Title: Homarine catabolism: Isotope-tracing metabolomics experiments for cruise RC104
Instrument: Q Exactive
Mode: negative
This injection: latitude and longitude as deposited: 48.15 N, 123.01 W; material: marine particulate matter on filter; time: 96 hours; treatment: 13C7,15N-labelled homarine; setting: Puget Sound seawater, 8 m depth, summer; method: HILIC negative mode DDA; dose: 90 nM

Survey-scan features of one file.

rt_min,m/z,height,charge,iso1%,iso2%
24.15,143.1066,5.1e4,-,-,-
24.15,214.0726,4.0e4,-,-,-
24.15,144.0403,3.7e4,-,-,-
24.15,229.0838,3.5e4,-,-,-
24.15,247.9115,2.7e4,-,-,-
24.16,121.0143,2.7e4,-,-,-
24.18,139.0331,3.7e4,-,-,-
24.18,179.0646,3.7e4,-,-,-
24.18,162.0411,3.5e4,-,-,-
24.18,94.0366,2.9e4,-,-,-
24.18,61.0256,2.5e4,-,-,-
24.22,211.2790,4.5e4,-,-,-
24.22,280.9051,4.4e4,-,-,-
24.22,212.8743,4.1e4,-,-,-
24.22,222.0625,3.1e4,-,-,-
24.22,212.2369,2.9e4,-,-,-
24.23,136.0221,2.9e4,-,-,-
24.25,106.0158,1.0e5,-,-,-
24.25,96.0441,9.0e4,-,-,-
24.25,184.0719,7.5e4,-,-,-
24.25,204.0519,4.8e4,-,-,-
24.25,161.0822,4.7e4,-,-,-
24.27,208.0721,6.1e4,-,-,-
24.27,112.0584,4.0e4,-,-,-
24.27,141.0487,4.0e4,-,-,-
24.29,114.9850,1.0e5,-,-,-
24.29,83.0318,6.3e4,-,-,-
24.29,124.9980,5.8e4,-,-,-
24.29,145.0396,5.4e4,-,-,-
24.29,109.9982,4.1e4,-,-,-
24.29,149.0821,3.5e4,-,-,-
24.29,152.0341,3.5e4,-,-,-
24.30,107.0112,8.3e4,-,-,-
24.30,163.0251,6.7e4,-,-,-
24.30,199.0618,5.7e4,-,-,-
24.30,176.0820,5.2e4,-,-,-
24.30,89.0343,5.1e4,-,-,-
24.30,103.0288,4.8e4,-,-,-
24.30,64.0054,4.7e4,-,-,-
24.30,74.0189,4.1e4,-,-,-
24.30,106.0034,4.0e4,-,-,-
24.30,61.0260,3.7e4,-,-,-
24.30,98.0109,3.7e4,-,-,-
24.30,228.0694,3.5e4,-,-,-
24.32,118.0034,1.0e5,-,-,-
24.32,93.0192,7.0e4,-,-,-
24.32,188.0457,6.9e4,-,-,-
24.32,108.0078,5.8e4,-,-,-
24.32,174.0775,5.7e4,-,-,-
24.32,143.0351,5.5e4,-,-,-
24.32,79.0162,4.8e4,-,-,-
24.32,176.0649,4.5e4,-,-,-
24.32,82.0478,3.5e4,-,-,-
24.34,131.0450,8.9e4,-,-,-
24.34,233.0674,4.7e4,-,-,-
24.34,121.9984,4.5e4,-,-,-
24.34,124.0266,4.4e4,-,-,-
24.36,230.0678,6.4e4,-,-,-
24.36,158.0462,6.2e4,-,-,-
24.36,136.0392,5.4e4,-,-,-
24.36,67.0005,4.9e4,-,-,-
24.36,237.0625,4.0e4,-,-,-
24.37,118.0133,5.7e4,-,-,-
24.39,165.0659,5.3e4,-,-,-
24.39,167.0645,3.8e4,-,-,-
24.41,95.0601,7.9e4,-,-,-
24.41,106.0478,6.0e4,-,-,-
24.41,206.9366,5.4e4,-,-,-
24.41,125.0456,5.1e4,-,-,-
24.41,120.0272,4.8e4,-,-,-
24.41,165.0488,4.8e4,-,-,-
24.43,144.0192,6.2e4,-,-,-
24.43,244.0835,5.7e4,-,-,-
24.43,145.0243,5.0e4,-,-,-
24.44,200.0570,6.8e4,-,-,-
24.46,230.9237,9.0e4,-,-,-
24.46,164.9772,4.5e4,-,-,-
24.48,198.0512,9.1e4,-,-,-
24.48,410.3674,7.5e4,-,-,-
24.48,153.0488,6.6e4,-,-,-
24.48,61.0356,6.0e4,-,-,-
24.48,121.0143,3.9e4,-,-,-
24.50,151.0137,8.6e4,-,-,-
24.50,189.9576,7.7e4,-,-,-
24.50,186.0511,7.6e4,-,-,-
24.50,183.0402,7.4e4,-,-,-
24.50,590.8013,6.1e4,-,-,-
24.50,181.0357,6.0e4,-,-,-
24.50,129.0545,6.0e4,-,-,-
24.50,101.9819,6.0e4,-,-,-
24.50,174.0412,5.6e4,-,-,-
24.53,109.0224,7.2e4,-,-,-
24.53,215.0567,6.5e4,-,-,-
24.53,204.0520,6.4e4,-,-,-
24.53,164.0567,6.2e4,-,-,-
24.53,185.0460,5.5e4,-,-,-
24.53,157.1223,5.4e4,-,-,-
24.55,103.0023,9.3e4,-,-,-
24.55,131.0445,7.8e4,-,-,-
24.55,118.0133,7.6e4,-,-,-
24.55,112.0265,7.4e4,-,-,-
24.55,84.0441,6.8e4,-,-,-
24.55,223.0830,6.8e4,-,-,-
24.56,82.0159,8.8e4,-,-,-
24.56,135.0664,8.4e4,-,-,-
24.56,197.0672,6.5e4,-,-,-
24.56,204.0883,6.3e4,-,-,-
24.56,181.0610,4.5e4,-,-,-
24.58,258.9090,8.8e4,-,-,-
24.58,126.0661,8.5e4,-,-,-
24.58,84.0208,7.0e4,-,-,-
24.60,238.9126,9.6e4,-,-,-
24.60,174.0299,6.8e4,-,-,-
24.60,142.0498,5.4e4,-,-,-
24.62,148.0141,7.0e4,-,-,-
24.63,61.9981,8.4e4,-,-,-
24.63,80.0128,7.8e4,-,-,-
24.63,273.9249,6.9e4,-,-,-
24.63,105.0180,6.4e4,-,-,-
24.65,192.0770,9.7e4,-,-,-
24.65,206.0677,8.8e4,-,-,-
24.65,219.0517,7.4e4,-,-,-
24.65,206.0564,7.3e4,-,-,-
24.65,199.0618,6.0e4,-,-,-
24.65,133.0589,5.1e4,-,-,-
24.66,121.0282,8.9e4,-,-,-
24.66,132.0290,8.6e4,-,-,-
24.66,128.0089,6.2e4,-,-,-
24.66,158.0462,5.5e4,-,-,-
24.66,155.0564,5.1e4,-,-,-
24.68,214.0730,6.4e4,-,-,-
24.70,590.8013,1.1e5,-,-,-
24.70,179.0453,7.5e4,-,-,-
24.70,107.0367,5.7e4,-,-,-
24.70,244.0834,5.5e4,-,-,-
24.70,419.8664,4.7e4,-,-,-
24.72,124.9980,7.5e4,-,-,-
24.72,153.0488,7.4e4,-,-,-
24.72,93.0193,6.5e4,-,-,-
24.72,89.0343,6.4e4,-,-,-
24.72,61.0021,5.4e4,-,-,-
24.73,119.0350,9.5e4,-,-,-
24.73,92.0492,8.3e4,-,-,-
24.73,114.0377,6.2e4,-,-,-
24.75,162.4231,6.3e4,-,-,-
24.75,186.0777,5.7e4,-,-,-
24.77,112.0265,7.9e4,-,-,-
24.77,215.0568,5.9e4,-,-,-
24.78,230.9236,8.9e4,-,-,-
24.78,117.0445,5.5e4,-,-,-
24.80,172.0507,9.2e4,-,-,-
24.80,192.0770,8.2e4,-,-,-
24.80,169.0245,8.2e4,-,-,-
24.80,556.8049,8.0e4,-,-,-
24.80,157.1223,7.1e4,-,-,-
24.80,124.0028,6.7e4,-,-,-
24.80,174.0299,5.8e4,-,-,-
24.80,120.0271,4.9e4,-,-,-
24.82,666.2802,9.7e4,-,-,-
24.82,463.3497,8.6e4,-,-,-
24.82,284.9046,6.9e4,-,-,-
24.82,449.8607,6.8e4,-,-,-
24.83,61.0097,5.9e4,-,-,-
24.87,375.3752,1.0e5,-,-,-
24.87,129.0545,7.3e4,-,-,-
24.88,164.0819,8.6e4,-,-,-
24.88,411.8836,6.2e4,-,-,-
